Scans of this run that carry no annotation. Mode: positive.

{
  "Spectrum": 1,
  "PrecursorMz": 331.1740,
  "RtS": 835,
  "msms": [[109.101,153],[163.036,145],[189.057,260],[201.059,128],[203.070,916],[204.073,126],[221.079,493],[229.083,144],[229.121,168],[231.139,464],[243.105,144],[257.116,999],[258.118,187],[313.183,212]]
}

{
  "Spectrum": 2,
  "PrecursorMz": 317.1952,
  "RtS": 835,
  "msms": [[69.070,128],[71.084,163],[128.061,141],[129.068,92],[143.086,999],[144.089,108],[145.105,100],[157.101,187],[169.067,197],[173.059,116],[175.074,118],[187.075,616],[201.094,135],[215.106,144]]
}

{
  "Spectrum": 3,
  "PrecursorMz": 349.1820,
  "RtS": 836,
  "msms": [[189.055,332],[201.053,216],[203.069,999],[204.072,194],[205.081,192],[207.068,139],[215.066,149],[217.082,271],[221.083,458],[229.087,138],[230.088,102],[231.102,114],[257.112,163],[313.177,168]]
}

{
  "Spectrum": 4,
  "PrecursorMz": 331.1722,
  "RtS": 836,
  "msms": [[163.058,101],[177.091,85],[189.058,94],[201.060,87],[203.071,904],[205.083,128],[215.100,113],[221.080,372],[231.137,426],[243.097,162],[257.117,999],[258.122,163],[275.137,194],[313.183,150]]
}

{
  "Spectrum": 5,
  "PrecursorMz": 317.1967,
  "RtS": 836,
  "msms": [[71.084,92],[128.063,87],[129.070,123],[131.087,88],[143.086,999],[144.089,137],[145.102,79],[157.100,153],[169.064,102],[175.071,93],[187.074,470],[189.092,97],[201.092,79],[215.101,77]]
}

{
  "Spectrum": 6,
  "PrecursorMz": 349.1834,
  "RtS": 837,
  "msms": [[69.071,127],[189.054,288],[201.054,226],[203.070,999],[204.071,124],[205.081,126],[207.068,123],[217.084,161],[219.065,157],[221.082,419],[229.090,173],[235.096,164],[257.118,115],[313.179,136]]
}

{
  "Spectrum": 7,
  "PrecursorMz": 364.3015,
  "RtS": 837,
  "msms": [[67.053,164],[79.056,129],[81.071,256],[83.085,124],[93.068,157],[109.101,122],[121.096,118],[203.069,166],[219.064,365],[221.078,218],[305.244,999],[306.253,297],[329.175,371],[331.187,200]]
}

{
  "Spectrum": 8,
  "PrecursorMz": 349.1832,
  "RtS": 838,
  "msms": [[69.070,179],[189.056,235],[201.055,243],[203.070,999],[207.064,176],[215.070,94],[217.085,215],[221.081,529],[222.086,93],[229.088,119],[243.101,109],[247.095,112],[257.117,123],[313.181,136]]
}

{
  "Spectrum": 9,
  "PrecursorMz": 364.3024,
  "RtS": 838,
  "msms": [[67.055,194],[69.070,155],[79.054,166],[81.070,277],[93.069,204],[95.084,220],[107.085,192],[201.052,163],[219.065,529],[221.083,227],[305.247,999],[306.247,226],[329.170,480],[331.197,171]]
}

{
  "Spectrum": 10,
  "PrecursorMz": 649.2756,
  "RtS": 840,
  "msms": [[631.301,999],[647.355,622]]
}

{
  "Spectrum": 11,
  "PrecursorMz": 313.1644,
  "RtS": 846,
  "msms": [[133.065,999],[145.065,608],[147.078,460],[158.070,214],[159.080,625],[161.059,470],[161.095,926],[173.096,375],[175.113,461],[187.111,644],[189.093,338],[201.129,292],[203.105,807],[215.109,245]]
}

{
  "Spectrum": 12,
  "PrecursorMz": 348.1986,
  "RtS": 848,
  "msms": [[159.078,73],[161.095,68],[175.110,140],[187.112,249],[189.087,136],[193.084,100],[201.050,71],[203.106,999],[204.111,179],[215.107,143],[217.088,76],[221.080,175],[257.115,78],[313.179,74]]
}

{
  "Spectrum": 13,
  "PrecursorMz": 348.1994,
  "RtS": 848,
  "msms": [[69.069,92],[175.109,121],[187.111,304],[189.055,118],[189.091,98],[193.086,115],[201.053,77],[203.071,198],[203.106,999],[204.107,171],[215.104,118],[221.082,123],[257.188,77],[313.183,94]]
}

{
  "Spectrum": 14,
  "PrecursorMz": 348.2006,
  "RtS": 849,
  "msms": [[159.082,69],[161.094,72],[175.076,75],[175.109,90],[187.112,291],[189.090,173],[193.086,120],[201.085,78],[203.105,999],[204.110,146],[221.080,86],[257.124,78],[257.191,70],[313.185,103]]
}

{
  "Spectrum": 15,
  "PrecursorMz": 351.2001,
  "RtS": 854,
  "msms": [[69.070,103],[163.039,95],[165.062,123],[181.051,129],[189.054,212],[191.072,87],[203.072,999],[204.075,195],[207.063,187],[217.085,143],[219.066,111],[221.081,771],[222.082,154],[315.198,271]]
}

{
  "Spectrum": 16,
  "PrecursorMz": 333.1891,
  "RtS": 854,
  "msms": [[69.070,54],[163.038,122],[165.057,68],[177.087,171],[178.088,69],[189.057,147],[203.070,999],[204.074,162],[204.106,99],[205.083,67],[217.087,115],[221.080,245],[229.123,70],[231.099,55]]
}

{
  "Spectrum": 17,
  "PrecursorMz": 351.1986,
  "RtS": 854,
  "msms": [[163.040,128],[165.055,66],[181.051,110],[189.055,115],[203.070,999],[204.074,134],[205.079,52],[207.064,109],[217.087,74],[221.082,608],[222.085,92],[231.105,45],[235.092,46],[315.197,137]]
}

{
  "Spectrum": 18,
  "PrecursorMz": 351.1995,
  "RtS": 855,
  "msms": [[163.039,118],[165.054,63],[181.049,118],[189.055,125],[203.070,999],[204.074,130],[205.082,45],[207.065,90],[217.086,83],[221.081,600],[222.085,69],[235.096,48],[315.196,160],[316.199,43]]
}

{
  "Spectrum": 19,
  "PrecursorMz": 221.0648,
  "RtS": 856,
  "msms": [[91.052,77],[93.072,69],[105.067,115],[107.084,74],[119.082,68],[128.059,63],[129.066,163],[132.056,94],[135.080,55],[147.082,140],[157.069,53],[175.075,359],[203.070,999],[204.074,119]]
}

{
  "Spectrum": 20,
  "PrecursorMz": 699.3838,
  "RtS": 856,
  "msms": [[221.082,175],[331.188,74],[333.206,999],[334.211,166],[349.199,54],[351.215,324],[352.222,59]]
}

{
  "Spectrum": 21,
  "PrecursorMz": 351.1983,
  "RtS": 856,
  "msms": [[163.039,125],[165.054,63],[181.050,113],[189.055,126],[203.070,999],[204.074,114],[207.066,80],[217.085,80],[221.081,645],[222.085,74],[231.103,42],[235.097,38],[315.195,183],[316.199,42]]
}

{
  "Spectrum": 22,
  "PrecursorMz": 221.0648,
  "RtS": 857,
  "msms": [[91.053,118],[105.068,79],[107.084,57],[119.085,136],[128.059,61],[129.069,210],[132.054,51],[147.082,167],[157.065,50],[175.076,263],[188.049,61],[192.037,44],[203.071,999],[204.072,141]]
}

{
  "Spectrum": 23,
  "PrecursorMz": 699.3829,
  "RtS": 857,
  "msms": [[221.081,192],[331.190,44],[333.205,999],[334.208,150],[349.198,36],[351.215,346],[352.219,63]]
}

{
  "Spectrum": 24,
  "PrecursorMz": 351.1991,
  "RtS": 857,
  "msms": [[69.070,37],[163.039,123],[165.055,67],[181.050,117],[189.054,128],[203.070,999],[204.074,110],[207.065,90],[217.086,73],[221.081,630],[222.085,76],[231.101,45],[315.195,187],[333.204,40]]
}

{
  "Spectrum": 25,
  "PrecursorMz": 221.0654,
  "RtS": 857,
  "msms": [[91.055,64],[107.086,69],[117.067,56],[119.088,159],[129.074,64],[135.079,40],[147.079,79],[157.063,95],[174.027,64],[175.074,224],[176.081,64],[203.071,999],[203.143,45],[204.074,105]]
}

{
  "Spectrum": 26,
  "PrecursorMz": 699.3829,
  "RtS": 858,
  "msms": [[221.080,150],[331.190,56],[333.205,999],[334.210,161],[349.204,46],[351.216,349],[352.219,63]]
}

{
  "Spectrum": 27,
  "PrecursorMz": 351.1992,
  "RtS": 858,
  "msms": [[163.039,124],[165.055,70],[181.050,116],[189.055,122],[203.071,999],[204.074,119],[207.065,87],[217.086,75],[221.081,644],[222.085,78],[231.102,40],[235.097,39],[315.196,188],[316.199,37]]
}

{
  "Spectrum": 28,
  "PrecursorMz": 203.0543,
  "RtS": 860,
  "msms": [[91.054,999],[104.064,143],[105.068,244],[107.047,157],[107.092,159],[117.070,150],[119.087,361],[128.065,303],[129.069,518],[132.056,393],[147.080,367],[160.051,200],[174.035,186],[175.079,165]]
}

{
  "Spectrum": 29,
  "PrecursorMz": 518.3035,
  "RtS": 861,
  "msms": [[86.098,31],[104.107,702],[124.998,34],[184.072,999],[185.083,50],[500.322,67],[502.274,31]]
}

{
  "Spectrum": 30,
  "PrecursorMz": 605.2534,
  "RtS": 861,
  "msms": [[587.247,999]]
}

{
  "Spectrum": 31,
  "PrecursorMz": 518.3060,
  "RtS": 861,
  "msms": [[86.094,75],[104.108,781],[105.112,48],[184.074,999],[185.071,57],[258.110,69],[335.327,36],[500.337,69]]
}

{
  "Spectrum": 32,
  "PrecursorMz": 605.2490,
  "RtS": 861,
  "msms": [[587.272,999]]
}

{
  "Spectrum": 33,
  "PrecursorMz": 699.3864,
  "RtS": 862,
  "msms": [[221.082,135],[331.190,36],[333.206,999],[334.208,151],[349.199,33],[351.216,333],[352.216,60]]
}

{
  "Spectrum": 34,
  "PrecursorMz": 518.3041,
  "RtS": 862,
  "msms": [[60.080,35],[86.095,62],[104.107,999],[105.110,68],[184.073,999],[184.151,43],[185.075,35],[258.109,55],[335.262,57],[500.308,88],[500.382,37],[501.318,40]]
}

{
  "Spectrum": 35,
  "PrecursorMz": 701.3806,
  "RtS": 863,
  "msms": [[221.080,109],[333.206,999],[334.208,260],[335.211,33],[351.215,335],[352.220,90]]
}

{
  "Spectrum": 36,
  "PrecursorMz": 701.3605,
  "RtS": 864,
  "msms": [[221.081,155],[333.206,999],[334.211,240],[351.215,337],[352.217,105]]
}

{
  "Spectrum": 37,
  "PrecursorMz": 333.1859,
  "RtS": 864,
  "msms": [[137.060,42],[163.039,100],[165.054,59],[177.089,35],[189.055,119],[203.070,999],[204.073,105],[205.085,41],[217.085,82],[221.081,171],[231.102,52],[315.194,35]]
}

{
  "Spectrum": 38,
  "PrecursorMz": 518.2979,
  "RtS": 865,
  "msms": [[104.106,640],[105.111,37],[184.073,999],[500.312,84],[501.357,41]]
}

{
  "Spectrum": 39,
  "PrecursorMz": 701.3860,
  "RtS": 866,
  "msms": [[221.080,135],[333.205,999],[334.208,237],[335.212,42],[351.215,320],[352.218,76]]
}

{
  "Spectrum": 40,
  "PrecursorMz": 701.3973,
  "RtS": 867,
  "msms": [[221.082,107],[333.205,999],[334.209,237],[335.210,33],[351.217,322],[352.221,81]]
}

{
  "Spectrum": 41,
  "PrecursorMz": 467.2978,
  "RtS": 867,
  "msms": [[243.170,54],[389.267,92],[401.283,356],[402.294,107],[403.212,49],[419.290,134],[420.302,99],[431.305,119],[432.259,74],[432.310,66],[437.305,999],[438.308,327],[439.323,49],[449.337,49]]
}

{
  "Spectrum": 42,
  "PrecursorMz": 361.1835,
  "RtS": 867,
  "msms": [[93.069,133],[199.098,32],[207.099,141],[207.170,34],[217.091,32],[231.100,35],[245.119,34],[261.104,40],[271.139,38],[301.180,246],[302.187,45],[319.138,36],[329.173,999],[330.176,257]]
}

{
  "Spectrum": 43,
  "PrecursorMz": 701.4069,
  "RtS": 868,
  "msms": [[221.080,132],[333.205,999],[334.210,227],[351.215,323],[352.217,76]]
}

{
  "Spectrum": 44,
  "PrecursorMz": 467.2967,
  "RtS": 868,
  "msms": [[237.148,48],[291.172,49],[389.297,48],[401.279,315],[402.300,113],[413.279,51],[419.293,164],[420.297,114],[431.304,129],[431.410,48],[437.306,999],[438.304,354],[439.304,66],[449.311,71]]
}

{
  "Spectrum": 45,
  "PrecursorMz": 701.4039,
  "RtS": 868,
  "msms": [[221.080,107],[333.206,999],[334.209,245],[351.216,320],[352.220,93]]
}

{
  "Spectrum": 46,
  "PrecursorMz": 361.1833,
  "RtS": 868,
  "msms": [[93.069,45],[95.083,33],[129.089,34],[187.072,74],[207.105,58],[217.082,35],[231.099,68],[232.104,30],[246.121,32],[301.180,349],[302.191,104],[329.173,999],[330.176,164]]
}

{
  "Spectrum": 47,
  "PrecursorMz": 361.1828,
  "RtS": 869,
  "msms": [[93.071,67],[207.101,83],[213.086,42],[231.099,50],[271.129,38],[299.158,30],[301.181,317],[302.186,70],[329.175,999],[330.176,210]]
}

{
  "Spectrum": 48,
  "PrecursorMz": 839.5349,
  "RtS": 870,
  "msms": [[125.096,90],[219.176,73],[221.080,72],[333.207,713],[334.206,262],[351.219,549],[352.225,152],[435.329,138],[453.335,999],[454.341,405],[455.348,93],[471.346,368],[489.356,143],[490.353,114]]
}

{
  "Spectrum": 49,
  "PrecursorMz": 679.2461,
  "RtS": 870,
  "msms": [[221.082,314],[313.188,217],[315.177,141],[331.194,186],[333.209,306],[531.129,136],[532.134,207],[643.244,131],[643.293,220],[661.276,999],[662.261,523],[663.372,241]]
}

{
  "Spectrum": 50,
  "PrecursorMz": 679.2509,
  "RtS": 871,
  "msms": [[221.075,179],[331.094,117],[331.197,142],[333.209,106],[350.118,104],[531.140,202],[643.245,138],[661.266,999],[662.262,287]]
}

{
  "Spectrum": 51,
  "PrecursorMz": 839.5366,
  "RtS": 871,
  "msms": [[125.097,78],[221.081,70],[333.204,782],[334.208,149],[351.217,519],[352.216,209],[407.325,117],[435.336,71],[453.335,999],[454.337,413],[455.350,76],[471.344,361],[472.348,81],[489.360,228]]
}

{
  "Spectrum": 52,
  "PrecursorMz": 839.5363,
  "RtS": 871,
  "msms": [[205.157,66],[333.205,795],[334.210,172],[351.215,530],[352.220,158],[407.331,99],[435.321,146],[453.333,999],[454.335,289],[455.332,47],[471.343,219],[472.351,100],[489.354,183],[490.373,58]]
}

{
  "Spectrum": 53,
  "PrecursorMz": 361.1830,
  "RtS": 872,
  "msms": [[93.070,134],[187.078,55],[189.113,57],[199.079,48],[207.099,142],[232.105,64],[245.118,52],[301.180,312],[302.183,68],[327.153,50],[328.160,51],[329.173,999],[330.174,167],[359.185,66]]
}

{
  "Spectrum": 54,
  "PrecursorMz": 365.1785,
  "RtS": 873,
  "msms": [[69.070,152],[203.070,102],[217.088,38],[219.066,999],[220.071,134],[221.080,151],[237.076,164],[331.192,75]]
}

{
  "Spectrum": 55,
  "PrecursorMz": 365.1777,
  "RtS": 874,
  "msms": [[69.069,135],[203.071,97],[219.066,999],[219.139,35],[220.066,155],[221.077,122],[237.075,242],[238.076,33]]
}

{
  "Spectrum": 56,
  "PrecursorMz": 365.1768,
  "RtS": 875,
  "msms": [[69.069,136],[203.072,85],[219.065,999],[220.069,135],[221.079,72],[237.076,238],[331.188,44]]
}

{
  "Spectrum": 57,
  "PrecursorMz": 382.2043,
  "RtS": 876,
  "msms": [[69.070,242],[81.070,49],[197.071,38],[203.120,41],[219.068,999],[220.076,127],[237.076,552],[238.078,115],[261.199,42],[275.249,48],[281.192,41],[312.162,50]]
}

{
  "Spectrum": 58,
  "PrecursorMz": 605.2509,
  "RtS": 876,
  "msms": [[462.303,874],[501.646,999]]
}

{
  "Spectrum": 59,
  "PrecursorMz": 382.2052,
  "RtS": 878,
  "msms": [[69.069,186],[95.084,60],[111.123,48],[121.075,35],[147.114,42],[219.064,999],[220.069,148],[230.162,37],[237.074,484],[237.157,46],[238.085,44],[263.222,38],[329.167,60],[329.215,35]]
}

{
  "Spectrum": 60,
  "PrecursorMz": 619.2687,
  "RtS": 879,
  "msms": [[127.115,999]]
}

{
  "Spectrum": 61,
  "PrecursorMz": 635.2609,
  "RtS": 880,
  "msms": [[469.305,682],[472.773,682],[500.146,609],[617.284,999]]
}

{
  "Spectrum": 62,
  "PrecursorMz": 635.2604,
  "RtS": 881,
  "msms": [[325.152,345],[505.151,620],[617.272,999],[617.334,951],[618.328,345]]
}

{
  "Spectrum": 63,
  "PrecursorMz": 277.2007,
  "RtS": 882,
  "msms": [[67.054,211],[69.069,141],[77.038,143],[79.054,727],[81.070,300],[91.056,180],[93.070,999],[95.087,302],[107.086,310],[109.103,232],[121.105,238],[133.099,115],[135.115,310],[149.132,150]]
}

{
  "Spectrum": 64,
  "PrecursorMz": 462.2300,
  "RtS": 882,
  "msms": [[104.071,58],[110.020,82],[177.053,47],[177.094,59],[217.084,50],[259.165,55],[309.011,68],[315.194,345],[316.186,51],[316.236,52],[333.205,55],[444.232,999],[445.247,227],[446.251,60]]
}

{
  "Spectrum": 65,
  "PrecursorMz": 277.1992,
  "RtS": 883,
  "msms": [[67.055,180],[69.068,148],[77.038,139],[79.053,743],[81.070,182],[83.087,75],[91.055,221],[93.070,999],[95.085,147],[105.071,97],[107.086,373],[109.102,109],[121.102,367],[135.117,212]]
}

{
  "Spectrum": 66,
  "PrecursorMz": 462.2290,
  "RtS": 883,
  "msms": [[110.030,51],[203.076,80],[205.083,52],[209.103,64],[217.081,59],[221.092,47],[245.158,78],[259.129,112],[297.185,63],[315.198,327],[316.206,132],[409.258,41],[444.238,999],[445.239,319]]
}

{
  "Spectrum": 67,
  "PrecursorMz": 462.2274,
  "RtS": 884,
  "msms": [[84.043,64],[110.025,62],[130.049,53],[203.067,55],[221.078,95],[231.109,76],[245.118,68],[259.134,83],[273.180,83],[315.193,385],[316.201,94],[333.195,54],[444.236,999],[445.240,353]]
}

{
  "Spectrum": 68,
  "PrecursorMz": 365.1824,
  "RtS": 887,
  "msms": [[69.070,84],[219.065,999],[220.069,137],[221.076,32],[237.075,222]]
}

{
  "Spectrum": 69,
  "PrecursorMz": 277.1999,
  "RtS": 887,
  "msms": [[67.054,133],[69.069,123],[77.037,141],[79.054,594],[81.070,261],[91.055,247],[93.070,999],[94.074,86],[95.087,195],[105.071,113],[107.085,369],[109.102,108],[121.101,372],[135.116,263]]
}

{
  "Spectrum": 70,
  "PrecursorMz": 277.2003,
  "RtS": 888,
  "msms": [[67.054,206],[69.069,125],[77.038,93],[79.054,680],[81.072,209],[91.055,245],[93.070,999],[95.084,203],[105.069,169],[107.085,425],[109.102,122],[121.102,341],[133.098,135],[135.117,237]]
}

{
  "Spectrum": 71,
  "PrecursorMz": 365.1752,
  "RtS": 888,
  "msms": [[69.070,135],[219.065,999],[220.070,136],[237.078,168]]
}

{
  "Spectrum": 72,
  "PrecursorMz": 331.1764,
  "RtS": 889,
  "msms": [[145.108,50],[163.039,81],[163.070,52],[175.031,54],[175.076,64],[189.056,125],[203.070,999],[204.071,83],[205.084,52],[217.109,56],[221.083,179],[225.154,49],[243.133,61],[271.168,75]]
}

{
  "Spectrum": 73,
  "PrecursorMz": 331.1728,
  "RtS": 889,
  "msms": [[137.058,77],[163.040,168],[165.057,75],[177.088,85],[179.105,72],[189.054,137],[203.070,999],[207.063,83],[217.089,132],[221.082,353],[231.105,75],[243.143,109],[271.166,144],[315.194,80]]
}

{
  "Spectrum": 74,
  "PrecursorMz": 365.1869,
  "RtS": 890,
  "msms": [[69.070,113],[219.066,999],[220.068,120],[237.077,216],[238.081,36]]
}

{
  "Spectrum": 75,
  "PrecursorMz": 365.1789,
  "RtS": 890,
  "msms": [[69.070,112],[219.065,999],[220.069,120],[221.075,33],[237.077,187]]
}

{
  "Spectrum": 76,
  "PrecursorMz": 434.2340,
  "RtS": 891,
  "msms": [[84.044,702],[85.046,64],[203.070,76],[207.065,80],[221.081,999],[222.090,159],[235.094,57],[315.194,209],[315.262,73],[316.199,102],[333.206,824],[333.348,57],[334.220,124],[351.208,188]]
}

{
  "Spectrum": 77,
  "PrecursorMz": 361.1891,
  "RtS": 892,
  "msms": [[93.071,999],[94.073,115],[121.067,144],[159.079,115],[205.086,162],[207.104,345],[208.102,186],[217.122,147],[231.102,313],[232.102,115],[245.118,225],[271.135,125],[301.171,154],[329.179,431]]
}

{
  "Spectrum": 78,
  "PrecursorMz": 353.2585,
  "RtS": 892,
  "msms": [[79.052,93],[81.068,106],[95.084,104],[109.101,103],[163.039,150],[177.087,95],[203.071,999],[204.071,283],[207.068,119],[221.083,579],[222.086,204],[235.096,92],[315.202,125],[316.195,150]]
}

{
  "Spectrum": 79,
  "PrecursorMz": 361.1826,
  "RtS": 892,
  "msms": [[93.071,999],[94.075,223],[121.064,237],[161.097,143],[189.091,172],[205.089,166],[207.102,518],[213.091,130],[231.102,401],[245.114,236],[271.135,133],[301.177,142],[329.174,590],[330.179,246]]
}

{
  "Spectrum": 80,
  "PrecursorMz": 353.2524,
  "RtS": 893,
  "msms": [[81.069,223],[95.083,236],[107.087,168],[109.101,151],[181.049,163],[189.056,126],[203.070,999],[204.074,353],[221.082,680],[222.084,176],[261.220,166],[315.192,179],[315.234,97],[316.200,183]]
}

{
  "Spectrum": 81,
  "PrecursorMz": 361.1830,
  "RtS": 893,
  "msms": [[91.054,101],[93.070,999],[94.072,123],[121.066,105],[159.080,110],[189.092,150],[205.089,118],[207.102,379],[231.101,256],[232.108,108],[245.120,133],[301.179,178],[329.176,732],[330.179,202]]
}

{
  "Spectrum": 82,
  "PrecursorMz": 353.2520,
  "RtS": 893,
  "msms": [[67.053,148],[81.068,254],[93.069,174],[95.087,202],[109.101,179],[121.101,222],[135.117,159],[163.039,147],[181.047,170],[203.071,999],[204.072,332],[221.082,682],[222.082,252],[261.219,207]]
}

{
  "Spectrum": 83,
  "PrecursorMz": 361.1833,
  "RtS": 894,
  "msms": [[93.070,999],[94.073,199],[121.065,108],[189.091,124],[205.086,200],[207.101,330],[217.086,120],[231.101,332],[245.116,174],[283.170,98],[299.161,103],[301.179,243],[329.175,985],[330.178,200]]
}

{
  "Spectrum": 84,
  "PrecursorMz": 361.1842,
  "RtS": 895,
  "msms": [[91.055,113],[93.070,788],[94.073,135],[95.048,149],[189.093,183],[207.102,361],[217.084,141],[231.103,320],[232.110,121],[245.116,196],[271.134,119],[301.178,292],[329.174,999],[330.180,176]]
}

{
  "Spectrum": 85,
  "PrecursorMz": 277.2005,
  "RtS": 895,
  "msms": [[67.054,229],[69.070,127],[77.037,183],[79.054,735],[81.070,346],[91.055,337],[93.070,999],[95.086,287],[105.071,124],[107.086,434],[121.102,309],[135.115,228],[147.115,95],[149.132,123]]
}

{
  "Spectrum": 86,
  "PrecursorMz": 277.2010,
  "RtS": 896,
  "msms": [[67.057,170],[69.070,123],[77.038,185],[79.054,828],[81.071,320],[91.055,306],[93.070,999],[94.073,94],[95.087,227],[105.070,145],[107.086,516],[109.106,100],[121.101,256],[135.117,294]]
}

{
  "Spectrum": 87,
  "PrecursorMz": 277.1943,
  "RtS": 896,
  "msms": [[67.055,247],[69.070,138],[77.038,156],[79.053,581],[81.069,316],[91.056,205],[93.069,999],[94.074,84],[95.086,223],[105.070,127],[107.087,431],[119.089,86],[121.100,250],[135.119,180]]
}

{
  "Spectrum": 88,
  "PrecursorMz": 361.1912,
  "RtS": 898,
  "msms": [[93.070,957],[121.066,120],[159.083,126],[187.075,125],[189.088,124],[205.085,126],[207.100,467],[231.100,272],[233.113,119],[245.118,231],[271.134,133],[301.177,276],[329.174,999],[330.176,269]]
}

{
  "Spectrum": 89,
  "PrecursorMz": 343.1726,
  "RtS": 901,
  "msms": [[147.080,160],[173.060,128],[187.080,221],[191.067,213],[201.092,999],[202.095,145],[205.084,175],[213.089,427],[219.105,297],[227.102,143],[233.115,913],[234.118,171],[283.168,135],[311.161,201]]
}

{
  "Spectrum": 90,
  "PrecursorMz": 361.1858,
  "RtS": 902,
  "msms": [[93.069,55],[187.073,60],[191.070,133],[201.091,163],[205.085,168],[213.091,159],[217.085,70],[219.102,547],[220.106,64],[231.101,81],[233.118,999],[234.119,151],[245.120,231],[311.168,94]]
}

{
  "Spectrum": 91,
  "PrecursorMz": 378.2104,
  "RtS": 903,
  "msms": [[185.089,50],[187.110,48],[191.072,50],[201.092,71],[205.081,102],[217.080,101],[219.105,320],[231.100,98],[233.118,999],[234.119,135],[245.117,167],[246.123,58],[283.160,59],[311.171,53]]
}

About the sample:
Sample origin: Eremophila complanata
Instrument: micrOTOF-Q II
This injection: setting: eremean; phylogenetic clade: h14; material: leaf extract
Project: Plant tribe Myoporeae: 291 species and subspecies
